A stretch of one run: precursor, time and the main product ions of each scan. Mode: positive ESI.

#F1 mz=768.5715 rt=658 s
123.1158	20
144.0696	32
146.9774	33
164.0102	19
184.0710	100
195.0017	19
341.3054	33
342.3094	16
468.7467	15
514.5130	15
563.5308	16
600.5054	18
605.5360	18
627.5347	27
629.5328	23
631.5651	16
655.2287	16
709.5195	19

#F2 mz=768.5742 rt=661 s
120.9657	22
144.0630	23
184.0742	100
185.0774	26
195.0041	32
204.0838	49
264.2714	20
404.0776	22
504.3549	29
563.5170	19
627.5322	40
628.5191	16
628.5590	24
629.5450	28
631.5661	19
709.5094	30
710.5185	16
762.8636	15

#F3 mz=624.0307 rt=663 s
393.9717	4
413.9777	2
415.9721	2
455.9877	3
475.9954	5
477.9900	4
540.0054	13
541.0135	2
558.0178	6
622.0287	100
624.0313	3

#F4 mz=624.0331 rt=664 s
393.9686	3
475.9956	3
477.9894	4
540.0045	13
558.0179	4
622.0299	100
624.0314	4

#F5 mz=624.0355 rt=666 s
351.9612	2
393.9716	4
455.9848	2
475.9928	3
477.9883	5
540.0069	14
541.0055	2
558.0139	5
622.0282	100
624.0335	3

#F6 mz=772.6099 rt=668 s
124.9990	5
126.0527	6
144.0664	10
184.0729	100
185.0757	13
186.0794	9
195.0010	9
204.0877	10
264.2651	18
282.2797	6
564.5458	5
591.5438	5
631.5637	7
632.7845	5
633.5834	7
633.6545	6
711.5213	7
772.6150	8

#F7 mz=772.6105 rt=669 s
126.0539	9
144.0665	7
184.0717	100
185.0747	9
195.0021	15
205.0928	6
252.2619	6
264.2677	14
265.2664	5
339.2926	5
341.3051	6
466.1433	7
578.5069	5
628.5491	7
629.5520	6
634.5746	7
699.4006	9
770.5896	5

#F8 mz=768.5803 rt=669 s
119.0845	16
125.0016	17
146.9802	16
184.0717	100
195.0013	19
204.0855	23
247.2537	12
264.2668	19
341.3010	14
342.3035	13
563.5464	13
627.5135	17
627.5485	15
628.5266	12
629.5417	12
709.5143	27
710.5242	18
768.5814	15

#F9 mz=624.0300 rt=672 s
289.9414	2
393.9690	3
415.9709	2
455.9857	3
475.9944	3
477.9872	6
540.0051	13
541.0070	3
558.0150	4
622.0297	100
624.0269	2

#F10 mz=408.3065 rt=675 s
104.1095	9
113.9669	9
124.9998	9
163.0102	10
178.1172	22
184.0723	100
185.0729	16
186.9888	9
193.1388	10
221.1754	12
248.1635	10
250.1756	32
264.2675	67
265.2717	25
266.1703	13
295.1877	15
302.9807	9
313.2017	9

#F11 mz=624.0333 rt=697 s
393.9708	2
455.9847	3
475.9921	4
477.9893	4
540.0059	11
558.0147	4
622.0297	100
624.0339	3

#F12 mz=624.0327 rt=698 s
331.9550	3
393.9708	4
415.9735	3
455.9852	3
475.9939	5
477.9893	5
540.0044	14
558.0120	5
622.0286	100
624.0354	3

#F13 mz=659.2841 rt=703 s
174.0145	8
182.0390	7
204.1063	8
239.2304	8
265.0312	7
295.0587	7
337.1572	7
341.3103	7
367.0261	9
425.8098	8
440.7979	8
447.1848	9
447.3363	8
460.2114	7
488.9755	8
521.2617	8
651.9016	8
659.2839	100

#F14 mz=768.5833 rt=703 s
135.1123	9
138.0554	9
146.9833	12
184.0728	100
186.0743	13
195.0028	8
204.0850	11
264.2659	11
295.2739	13
341.3000	14
443.0656	9
563.5404	11
585.5341	11
627.5293	20
628.5356	13
629.5459	12
709.5138	28
768.5760	9

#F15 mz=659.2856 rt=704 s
97.0987	11
128.9267	10
168.0570	9
204.0818	18
264.2649	18
274.0929	15
321.2054	13
344.1769	10
404.8182	11
414.2344	13
496.8355	9
506.3300	9
511.6867	10
553.0812	11
604.8493	11
609.5917	10
615.4137	10
659.2864	100

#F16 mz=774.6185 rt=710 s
107.0839	4
124.9992	4
184.0727	100
185.0739	6
194.9996	10
204.0902	12
264.2639	8
265.2649	4
339.2884	6
390.3029	3
577.4981	3
591.5604	4
603.5090	4
631.5605	10
632.5676	6
633.5722	4
772.5626	5
772.6275	5

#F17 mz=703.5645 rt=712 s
125.0023	7
153.1276	3
154.9951	3
184.0726	100
185.0760	10
186.0755	5
313.2741	11
339.2911	16
340.2907	3
364.2570	6
390.2761	5
450.1017	3
523.8274	3
562.5231	3
563.5341	6
603.0101	3
640.4225	4
659.2833	4

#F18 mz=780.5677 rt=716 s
107.0839	7
146.9812	38
184.0733	100
185.0782	6
337.2747	6
361.2706	9
363.2877	7
387.2827	6
389.3086	11
575.5073	6
577.5236	10
578.5276	6
597.4950	6
598.5593	6
599.4996	11
641.5858	13
705.9152	7
723.4964	12

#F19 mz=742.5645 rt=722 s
146.9817	7
170.0858	3
184.0719	100
193.1208	4
204.0834	4
265.2532	6
542.7716	3
577.5153	4
599.5033	5
603.5352	22
604.5381	6
605.5450	17
606.5563	4
643.8723	3
681.4832	3
681.4935	3
683.4907	7
742.5588	7

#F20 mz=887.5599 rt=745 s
107.0823	15
135.1126	16
146.9843	16
147.1183	18
171.1134	19
184.0723	47
267.2619	26
279.0564	15
283.0201	98
284.0236	14
341.3036	37
342.3025	15
627.5291	100
628.5351	36
629.5538	72
630.5428	19
631.5546	18
707.5750	17

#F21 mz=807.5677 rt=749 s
124.9986	5
146.9810	24
184.0731	100
185.0754	7
603.5359	3
605.5479	5
624.5110	3
625.5113	6
626.5209	4
626.5813	3
627.5245	7
627.5862	4
749.5038	5
750.5095	4
750.5661	5
751.5201	8
752.5221	3
807.5611	5

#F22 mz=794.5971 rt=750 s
125.0001	5
146.9816	7
155.0087	5
184.0728	100
185.0757	18
186.0770	11
203.1746	5
352.2852	9
589.5474	5
605.5499	23
606.5521	48
607.5508	20
608.5585	6
611.5366	6
651.5319	6
655.5670	6
736.5259	5
794.5977	10

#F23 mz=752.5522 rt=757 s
135.1166	8
146.9794	16
164.0115	9
184.0735	100
185.0748	12
203.1729	8
330.2822	8
331.2812	8
361.2766	23
386.2754	8
389.2961	10
391.3417	7
570.5220	8
577.5157	13
611.5370	9
613.5534	8
694.5214	8
697.4795	10

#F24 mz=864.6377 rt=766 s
146.9816	20
184.0728	100
186.0782	4
262.0520	4
603.5326	9
604.5276	6
605.5471	21
606.5479	7
607.5488	4
659.5732	4
681.5803	9
682.5782	6
683.5962	4
805.5720	5
806.5674	6
861.6332	4
862.6265	5
864.6385	21

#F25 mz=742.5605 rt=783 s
95.0875	5
109.0998	3
124.9968	3
135.1181	3
146.9794	4
184.0727	100
185.0732	2
186.0783	3
263.2391	2
313.2685	3
339.2890	2
599.4984	5
601.5218	7
602.5196	3
603.5322	17
605.5471	11
683.4943	3
742.5562	4

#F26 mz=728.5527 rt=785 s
109.1006	5
146.9796	6
184.0722	100
203.1833	5
266.2800	5
332.2998	5
337.2675	8
339.2892	45
340.2902	11
363.2874	5
364.2598	10
367.3235	10
392.2894	7
587.5369	9
589.5474	9
590.5472	5
591.5652	7
666.4875	5

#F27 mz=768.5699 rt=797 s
124.9992	4
146.9799	6
164.0044	4
184.0733	100
185.0761	6
203.1800	5
264.2662	4
339.2830	4
341.3043	9
342.2998	6
563.5450	4
625.5122	11
626.5226	5
627.5316	16
628.5354	5
629.5494	12
630.5455	5
709.5107	6

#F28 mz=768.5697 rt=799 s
95.0860	4
146.9823	8
164.0097	6
184.0724	100
185.0741	7
195.0037	4
341.3033	19
482.3133	4
563.5430	4
625.5173	16
626.5250	10
627.5304	22
628.5381	13
629.5408	11
631.5662	4
709.5099	7
710.5128	4
710.5235	6

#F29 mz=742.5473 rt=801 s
111.1179	3
123.1154	3
125.0003	3
149.1323	3
164.0097	3
184.0725	100
185.0747	3
313.2685	4
337.2702	3
502.3083	3
537.5241	3
599.5020	4
601.5149	12
602.5226	10
603.5296	19
604.5355	8
605.5504	10
681.4888	3

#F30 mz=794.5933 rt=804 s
131.0808	3
146.9796	4
184.0728	100
185.0771	10
265.2521	3
266.2530	4
605.5481	8
606.5483	16
607.5600	7
608.5586	4
651.5303	23
652.5355	11
653.5438	8
654.5382	5
654.5524	4
655.5543	7
733.5150	3
791.6445	3

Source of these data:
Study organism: Mus musculus
Mass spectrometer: maXis
Preparation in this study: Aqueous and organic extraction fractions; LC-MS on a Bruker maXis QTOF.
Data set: Mouse dataset
Accession: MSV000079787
